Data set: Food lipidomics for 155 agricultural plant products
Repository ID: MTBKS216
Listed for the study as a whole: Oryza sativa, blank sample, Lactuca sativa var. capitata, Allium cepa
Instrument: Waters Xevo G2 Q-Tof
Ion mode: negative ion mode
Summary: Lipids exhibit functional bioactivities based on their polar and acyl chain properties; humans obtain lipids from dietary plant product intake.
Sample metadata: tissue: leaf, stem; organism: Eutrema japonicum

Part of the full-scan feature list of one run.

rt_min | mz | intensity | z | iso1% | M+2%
12.62 | 158.976 | 6.4e2 | - | - | -
12.62 | 671.454 | 4.5e2 | - | - | -
12.63 | 811.362 | 1.5e2 | - | - | -
12.63 | 102.934 | 1.7e2 | - | - | -
12.63 | 137.034 | 1.5e2 | - | - | -
12.63 | 221.847 | 1.5e2 | - | - | -
12.64 | 100.933 | 5.4e2 | - | - | -
12.64 | 148.049 | 2.4e2 | - | - | -
12.65 | 123.053 | 2.5e2 | - | - | -
12.65 | 107.026 | 1.5e2 | - | - | -
12.65 | 219.843 | 2.2e2 | - | - | -
12.66 | 692.447 | 5.1e2 | - | - | -
12.66 | 109.044 | 3.9e2 | - | - | -
12.67 | 320.713 | 3.5e2 | - | - | -
12.67 | 324.711 | 2.7e2 | - | - | -
12.67 | 789.390 | 1.9e2 | - | - | -
12.67 | 756.453 | 1.5e2 | - | - | -
12.67 | 142.881 | 1.9e2 | - | - | -
12.67 | 673.468 | 1.6e2 | - | - | -
12.68 | 672.465 | 2.0e2 | - | - | -
12.68 | 755.441 | 5.0e2 | - | - | -
12.68 | 137.012 | 1.9e2 | - | - | -
12.68 | 698.490 | 1.8e2 | - | - | -
12.69 | 692.435 | 5.0e2 | - | - | -
12.69 | 243.899 | 3.6e2 | - | - | -
12.69 | 146.971 | 3.1e2 | - | - | -
12.69 | 139.009 | 1.6e2 | - | - | -
12.69 | 142.886 | 1.4e2 | - | - | -
12.71 | 671.463 | 5.9e2 | - | - | -
12.71 | 754.416 | 3.6e2 | - | - | -
12.71 | 187.941 | 3.9e2 | - | - | -
12.71 | 144.882 | 3.0e2 | - | - | -
12.72 | 697.479 | 3.8e2 | - | - | -
12.73 | 158.975 | 6.9e2 | - | - | -
12.73 | 134.034 | 3.1e2 | - | - | -
12.73 | 767.420 | 2.8e2 | - | - | -
12.73 | 805.430 | 2.4e2 | - | - | -
12.73 | 299.204 | 4.2e2 | - | - | -
12.74 | 696.477 | 4.7e2 | - | - | -
12.74 | 142.882 | 3.8e2 | - | - | -
12.74 | 732.451 | 3.4e2 | - | - | -
12.75 | 672.475 | 2.9e2 | - | - | -
12.75 | 158.975 | 6.2e2 | - | - | -
12.75 | 221.847 | 2.0e2 | - | - | -
12.76 | 697.479 | 5.4e2 | - | - | -
12.76 | 263.884 | 2.3e2 | - | - | -
12.76 | 789.395 | 2.3e2 | - | - | -
12.76 | 324.719 | 1.6e2 | - | - | -
12.77 | 136.050 | 1.5e2 | - | - | -
12.77 | 732.434 | 1.8e2 | - | - | -
12.78 | 109.041 | 5.2e2 | - | - | -
12.78 | 221.842 | 4.9e2 | - | - | -
12.78 | 322.714 | 4.0e2 | - | - | -
12.79 | 219.849 | 2.9e2 | - | - | -
12.79 | 187.862 | 2.3e2 | - | - | -
12.79 | 673.490 | 2.8e2 | - | - | -
12.79 | 214.884 | 2.3e2 | - | - | -
12.79 | 243.899 | 2.0e2 | - | - | -
12.80 | 754.426 | 4.9e2 | - | - | -
12.80 | 197.809 | 2.4e2 | - | - | -
12.80 | 231.926 | 2.2e2 | - | - | -
12.81 | 158.972 | 2.7e2 | - | - | -
12.81 | 670.457 | 6.3e2 | - | - | -
12.81 | 698.474 | 3.2e2 | - | - | -
12.81 | 106.040 | 2.1e2 | - | - | -
12.81 | 671.461 | 4.8e2 | - | - | -
12.82 | 694.451 | 3.9e2 | - | - | -
12.82 | 160.842 | 2.9e2 | - | - | -
12.82 | 169.876 | 2.8e2 | - | - | -
12.82 | 146.940 | 2.5e2 | - | - | -
12.83 | 692.435 | 5.8e2 | - | - | -
12.83 | 142.879 | 4.9e2 | - | - | -
12.83 | 219.845 | 3.9e2 | - | - | -
12.83 | 162.838 | 1.6e2 | - | - | -
12.83 | 320.717 | 3.6e2 | - | - | -
12.84 | 146.968 | 2.4e2 | - | - | -
12.84 | 322.719 | 3.7e2 | - | - | -
12.84 | 187.940 | 2.8e2 | - | - | -
12.84 | 257.818 | 1.8e2 | - | - | -
12.84 | 109.038 | 2.6e2 | - | - | -
12.85 | 694.462 | 4.2e2 | - | - | -
12.85 | 144.881 | 2.6e2 | - | - | -
12.85 | 671.469 | 4.7e2 | 1 | 63 | -
12.85 | 100.935 | 2.8e2 | - | - | -
12.86 | 318.723 | 3.7e2 | - | - | -
12.87 | 261.893 | 3.4e2 | - | - | -
12.87 | 100.931 | 2.7e2 | - | - | -
12.87 | 670.448 | 5.8e2 | - | - | -
12.88 | 134.041 | 2.6e2 | - | - | -
12.88 | 197.806 | 1.6e2 | - | - | -
12.88 | 699.486 | 2.4e2 | - | - | -
12.89 | 697.489 | 4.9e2 | - | - | -
12.89 | 189.859 | 2.7e2 | - | - | -
12.90 | 697.469 | 3.9e2 | - | - | -
12.90 | 303.939 | 1.8e2 | - | - | -
12.91 | 243.900 | 2.4e2 | - | - | -
12.92 | 146.966 | 4.9e2 | - | - | -
12.92 | 121.039 | 4.0e2 | - | - | -
12.92 | 694.450 | 2.1e2 | - | - | -
12.92 | 148.051 | 1.6e2 | - | - | -
12.92 | 100.934 | 4.4e2 | - | - | -
12.93 | 187.858 | 3.7e2 | - | - | -
12.93 | 158.974 | 3.7e2 | - | - | -
12.93 | 130.965 | 1.8e2 | - | - | -
12.93 | 219.847 | 2.8e2 | - | - | -
12.93 | 189.865 | 2.1e2 | - | - | -
12.94 | 322.715 | 4.1e2 | - | - | -
12.94 | 142.886 | 2.6e2 | - | - | -
12.95 | 219.843 | 3.4e2 | - | - | -
12.95 | 162.890 | 3.3e2 | - | - | -
12.95 | 109.042 | 5.9e2 | - | - | -
12.95 | 174.959 | 5.7e2 | - | - | -
12.96 | 671.473 | 6.1e2 | 1 | 38 | -
12.96 | 320.715 | 4.0e2 | - | - | -
12.96 | 162.841 | 2.5e2 | - | - | -
12.96 | 696.463 | 6.3e2 | - | - | -
12.96 | 697.483 | 2.9e2 | - | - | -
12.96 | 187.864 | 2.9e2 | - | - | -
12.96 | 134.865 | 2.4e2 | - | - | -
12.97 | 695.470 | 7.0e2 | - | - | -
12.97 | 182.837 | 2.5e2 | - | - | -
12.97 | 695.462 | 6.9e2 | - | - | -
12.97 | 324.712 | 3.2e2 | - | - | -
12.97 | 692.429 | 2.8e2 | - | - | -
12.98 | 160.841 | 2.6e2 | - | - | -
12.99 | 142.882 | 2.2e2 | - | - | -
13.00 | 130.966 | 2.0e2 | - | - | -
13.00 | 692.442 | 3.3e2 | - | - | -
13.00 | 243.905 | 1.9e2 | - | - | -
13.00 | 670.445 | 4.8e2 | - | - | -
13.00 | 696.472 | 3.9e2 | - | - | -
13.00 | 144.883 | 2.7e2 | - | - | -
13.02 | 694.447 | 1.4e2 | - | - | -
13.02 | 162.839 | 3.3e2 | - | - | -
13.02 | 257.823 | 2.3e2 | - | - | -
13.02 | 189.862 | 3.3e2 | - | - | -
13.03 | 322.715 | 5.4e2 | - | - | -
13.03 | 109.042 | 3.2e2 | - | - | -
13.04 | 693.449 | 5.2e2 | - | - | -
13.05 | 322.710 | 5.2e2 | - | - | -
13.05 | 304.910 | 1.9e2 | - | - | -
13.05 | 216.877 | 1.7e2 | - | - | -
13.06 | 219.848 | 4.9e2 | - | - | -
13.06 | 221.844 | 3.1e2 | - | - | -
13.06 | 671.465 | 2.1e2 | - | - | -
13.06 | 158.974 | 2.0e2 | - | - | -
13.06 | 121.041 | 2.3e2 | - | - | -
13.06 | 304.917 | 1.8e2 | - | - | -
13.06 | 318.716 | 1.6e2 | - | - | -
13.06 | 106.044 | 1.4e2 | - | - | -
13.06 | 321.907 | 1.6e2 | - | - | -
13.07 | 146.967 | 2.8e2 | - | - | -
13.07 | 696.479 | 2.5e2 | - | - | -
13.07 | 136.051 | 2.1e2 | - | - | -
13.08 | 144.881 | 3.7e2 | - | - | -
13.08 | 142.880 | 1.6e2 | - | - | -
13.08 | 142.884 | 2.3e2 | - | - | -
13.08 | 107.028 | 1.8e2 | - | - | -
13.09 | 320.717 | 3.5e2 | - | - | -
13.09 | 134.864 | 2.4e2 | - | - | -
13.09 | 322.714 | 4.1e2 | - | - | -
13.09 | 174.955 | 6.6e2 | - | - | -
13.09 | 123.056 | 2.2e2 | - | - | -
13.11 | 671.470 | 1.9e2 | - | - | -
13.11 | 160.839 | 5.4e2 | - | - | -
13.11 | 130.965 | 1.9e2 | - | - | -
13.12 | 221.840 | 4.4e2 | - | - | -
13.13 | 210.949 | 3.1e2 | - | - | -
13.13 | 162.838 | 2.4e2 | - | - | -
13.13 | 188.975 | 1.8e2 | - | - | -
13.13 | 180.922 | 1.8e2 | - | - | -
13.13 | 141.019 | 1.6e2 | - | - | -
13.14 | 107.024 | 1.6e2 | - | - | -
13.14 | 160.843 | 4.8e2 | - | - | -
13.14 | 214.880 | 2.5e2 | - | - | -
13.15 | 693.451 | 3.5e2 | - | - | -
13.15 | 324.716 | 2.6e2 | - | - | -
13.15 | 189.854 | 1.5e2 | - | - | -
13.17 | 219.849 | 4.8e2 | - | - | -
13.17 | 671.458 | 2.0e2 | - | - | -
13.17 | 144.881 | 1.5e2 | - | - | -
13.17 | 146.966 | 4.6e2 | - | - | -
13.17 | 670.447 | 2.3e2 | - | - | -
13.17 | 130.965 | 2.2e2 | - | - | -
13.18 | 162.840 | 3.2e2 | - | - | -
13.19 | 134.037 | 2.8e2 | - | - | -
13.19 | 322.719 | 2.8e2 | - | - | -
13.19 | 106.044 | 4.3e2 | - | - | -
13.19 | 189.858 | 2.1e2 | - | - | -
13.20 | 174.959 | 3.4e2 | - | - | -
13.20 | 692.447 | 2.1e2 | - | - | -
13.20 | 669.456 | 3.5e2 | 1 | 58 | -
13.21 | 219.844 | 3.6e2 | - | - | -
13.21 | 162.836 | 4.1e2 | - | - | -
13.22 | 132.869 | 4.3e2 | - | - | -
13.22 | 303.939 | 1.9e2 | - | - | -
13.22 | 174.954 | 4.6e2 | - | - | -
13.22 | 137.010 | 2.0e2 | - | - | -
13.22 | 164.836 | 1.8e2 | - | - | -
13.22 | 210.950 | 1.7e2 | - | - | -
